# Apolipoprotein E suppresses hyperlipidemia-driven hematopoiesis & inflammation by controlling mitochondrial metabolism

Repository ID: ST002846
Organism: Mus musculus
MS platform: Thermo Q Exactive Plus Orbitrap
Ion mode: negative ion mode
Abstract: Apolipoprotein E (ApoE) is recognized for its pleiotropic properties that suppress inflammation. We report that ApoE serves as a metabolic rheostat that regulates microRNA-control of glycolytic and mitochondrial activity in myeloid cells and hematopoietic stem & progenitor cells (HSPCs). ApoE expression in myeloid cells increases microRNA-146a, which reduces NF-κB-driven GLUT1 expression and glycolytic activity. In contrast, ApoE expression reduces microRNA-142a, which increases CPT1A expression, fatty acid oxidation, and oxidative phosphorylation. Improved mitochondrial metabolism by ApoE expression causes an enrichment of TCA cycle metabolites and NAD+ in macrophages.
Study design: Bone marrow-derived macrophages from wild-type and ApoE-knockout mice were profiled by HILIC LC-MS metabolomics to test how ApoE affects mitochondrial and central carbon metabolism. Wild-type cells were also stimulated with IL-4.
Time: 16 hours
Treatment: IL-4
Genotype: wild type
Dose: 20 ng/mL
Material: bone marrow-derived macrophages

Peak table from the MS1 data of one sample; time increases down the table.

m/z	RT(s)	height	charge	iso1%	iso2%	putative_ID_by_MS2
159.0665	305	3.2e6	1	7	-
61.9884	306	8.9e6	-	-	-
115.0038	306	3.1e6	1	4	-
60.0172	308	4.2e6	-	-	-
301.0521	310	1.5e6	-	-	-
265.0752	312	3.3e6	1	8	4	C10H17O6S-
65.0145	312	2.1e6	-	-	-
89.0248	313	3.0e6	-	-	-
80.9172	317	2.9e6	-	-	-
78.9192	317	2.6e6	-	-	-
171.1030	320	1.1e7	-	-	-
156.9911	320	8.7e6	-	-	-
159.1029	320	3.6e6	-	-	-
157.0872	327	6.5e6	1	8	-
78.9192	327	5.1e6	-	-	-
143.0716	327	2.7e6	-	-	-
89.0248	334	3.2e6	-	-	-
128.0355	337	1.6e6	-	-	-	C5H6NO3-
121.0297	343	1.8e7	1	7	1
156.9911	343	8.9e6	-	-	-
183.1030	343	1.7e6	1	12	-
80.9172	344	5.3e6	-	-	-
78.9192	344	5.1e6	-	-	-
60.0171	344	4.6e6	-	-	-
145.0872	348	4.4e6	1	6	-
145.0509	353	2.5e7	1	6	-	C6H9O4-
173.1186	353	1.7e7	1	9	-
143.0716	358	4.8e6	1	6	-
227.1292	360	6.6e6	1	12	1
291.1453	360	1.9e6	1	14	-
241.1449	361	4.5e6	1	13	-
87.0091	361	3.6e6	-	-	-
89.0248	365	4.0e6	-	-	-
229.1448	365	3.3e6	1	12	-
161.0822	365	1.6e6	-	-	-
133.0509	368	4.3e6	-	-	-
189.1136	370	2.4e6	1	10	3
157.0509	373	3.4e6	1	7	-
87.0091	375	5.5e6	-	-	-
187.0979	375	2.6e6	1	8	-
203.0929	375	1.5e6	1	8	-
60.0172	379	4.4e6	-	-	-
185.0823	379	3.6e6	1	9	-
131.0716	380	7.8e6	1	6	-
163.0186	380	2.1e6	1	4	-
61.9883	380	1.4e6	-	-	-
130.0876	382	3.2e6	-	-	-	C6H12NO2-
128.0356	382	1.4e6	-	-	-
129.0560	385	4.9e6	-	-	-
89.0248	385	4.9e6	-	-	-
217.0034	385	1.9e6	1	7	-
141.0172	387	2.5e7	1	4	1
156.9911	387	1.0e7	1	4	7
171.0667	387	3.2e6	1	8	-
88.0408	387	1.9e6	-	-	-
201.0259	387	1.8e6	-	-	-
117.0559	389	5.0e6	1	6	-
179.0385	389	1.3e6	-	-	-
134.8949	390	2.0e6	-	-	-
61.9883	390	1.8e6	-	-	-
128.0356	390	1.5e6	-	-	-
94.9810	390	1.3e6	-	-	-
112.0518	392	1.9e6	1	5	-
129.0560	396	6.0e6	1	6	-
160.9358	397	2.1e6	-	-	-
87.0091	401	5.9e6	-	-	-
166.0182	401	2.3e6	1	5	4
165.8376	402	7.0e6	-	-	-
105.0173	402	6.6e6	-	-	-
89.0248	402	4.9e6	-	-	-
104.0209	402	2.7e6	-	-	-
167.8347	402	2.3e6	-	-	-
138.9879	402	1.6e6	-	-	-
163.8406	404	7.2e6	-	-	-
218.0315	404	1.7e6	-	-	-
219.0278	404	1.6e6	-	-	-
128.0356	404	1.4e6	-	-	-
164.8393	406	1.2e7	-	-	-
162.8428	406	8.3e6	-	-	-
166.8359	406	5.7e6	-	-	-
116.0719	406	1.7e6	-	-	-	C5H10NO2-
121.0315	407	2.7e6	-	-	-
134.8949	409	1.7e7	-	-	-
136.8920	409	5.8e6	-	-	-
60.0172	409	4.1e6	-	-	-
140.9943	409	2.1e6	1	14	29
135.8950	409	1.9e6	-	-	-
190.0547	409	1.8e6	-	-	-
160.8423	409	1.4e6	-	-	-
128.8924	411	2.1e6	1	12	104
174.9646	412	3.5e6	1	12	37
92.9281	412	2.4e6	-	-	-
108.9021	416	2.1e6	-	-	-
110.8992	416	1.5e6	-	-	-
157.0370	418	1.4e6	1	4	-
61.9883	430	3.7e6	-	-	-
94.9907	432	2.4e6	-	-	-
61.9883	437	5.4e6	-	-	-
89.0248	440	4.6e6	-	-	-
94.9907	446	2.5e6	-	-	-
